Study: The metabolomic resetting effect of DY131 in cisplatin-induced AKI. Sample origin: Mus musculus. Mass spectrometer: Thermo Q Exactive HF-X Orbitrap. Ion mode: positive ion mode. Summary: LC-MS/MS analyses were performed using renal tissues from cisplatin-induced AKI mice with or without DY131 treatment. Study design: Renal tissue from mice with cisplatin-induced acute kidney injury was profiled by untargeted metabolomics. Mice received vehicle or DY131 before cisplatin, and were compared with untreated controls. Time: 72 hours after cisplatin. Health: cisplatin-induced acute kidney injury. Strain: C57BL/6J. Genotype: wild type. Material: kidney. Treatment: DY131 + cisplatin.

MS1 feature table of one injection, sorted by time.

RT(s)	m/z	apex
227	139.1	9.5e4
227	88.1	5.7e4
227	228.1	5.4e4
227	284.0	4.7e4
228	226.2	2.2e5
228	436.3	1.6e5
228	220.0	9.5e4
228	90.0	7.4e4
228	163.1	6.5e4
228	254.1	5.8e4
228	162.1	3.8e4
229	412.3	3.1e5
229	84.1	2.8e5
229	682.9	7.4e4
229	194.2	5.6e4
229	183.0	4.2e4
229	316.1	4.2e4
229	187.1	4.2e4
229	247.1	3.1e4
229	117.1	2.6e4
230	101.1	2.0e5
230	452.3	1.6e5
230	663.9	1.4e5
230	223.1	1.2e5
230	167.0	7.8e4
230	285.1	3.8e4
231	120.1	2.9e5
231	806.6	2.0e5
231	792.6	1.8e5
231	113.1	1.3e5
231	196.0	1.0e5
231	310.2	6.9e4
231	140.1	6.6e4
231	225.0	5.2e4
231	230.1	4.8e4
231	177.1	4.2e4
231	257.2	3.1e4
231	205.1	2.4e4
232	388.3	3.4e5
232	231.1	3.2e5
232	288.2	2.3e5
232	87.0	2.1e5
232	397.3	2.1e5
232	386.3	1.2e5
232	686.4	1.1e5
232	673.9	1.0e5
232	96.0	6.2e4
232	185.0	4.6e4
232	164.1	3.3e4
232	109.1	3.2e4
233	548.4	3.6e5
233	226.2	1.9e5
233	200.0	7.6e4
233	207.1	6.3e4
233	513.3	5.0e4
233	252.2	4.7e4
233	322.2	3.7e4
233	180.0	3.5e4
234	153.1	1.5e5
234	707.9	1.2e5
234	266.1	7.8e4
235	560.2	1.9e5
235	159.0	8.4e4
236	405.1	1.5e5
237	498.3	2.1e5
237	160.1	1.8e5
237	379.1	1.7e5
237	827.5	1.4e5
237	381.1	1.0e5
237	94.0	2.5e5
237	377.1	2.5e5
237	401.1	1.8e5
237	408.1	1.6e5
237	556.6	1.5e5
237	81.0	7.5e4
238	84.1	3.4e5
238	556.1	2.8e5
238	422.2	1.9e5
238	87.0	1.5e5
238	498.6	1.4e5
238	188.1	8.2e4
239	315.1	3.2e5
239	513.0	1.9e5
239	628.9	1.8e5
240	673.4	1.9e5
241	169.1	2.2e5
241	575.1	1.6e5
241	124.1	8.3e4
242	102.1	3.5e5
242	87.1	2.7e5
242	83.1	2.1e5
242	126.1	1.1e5
242	522.3	8.4e4
242	162.1	8.1e4
243	543.0	2.9e5
243	551.3	1.7e5
243	552.0	9.3e4
244	528.0	3.6e5
244	557.7	3.0e5
244	566.0	2.0e5
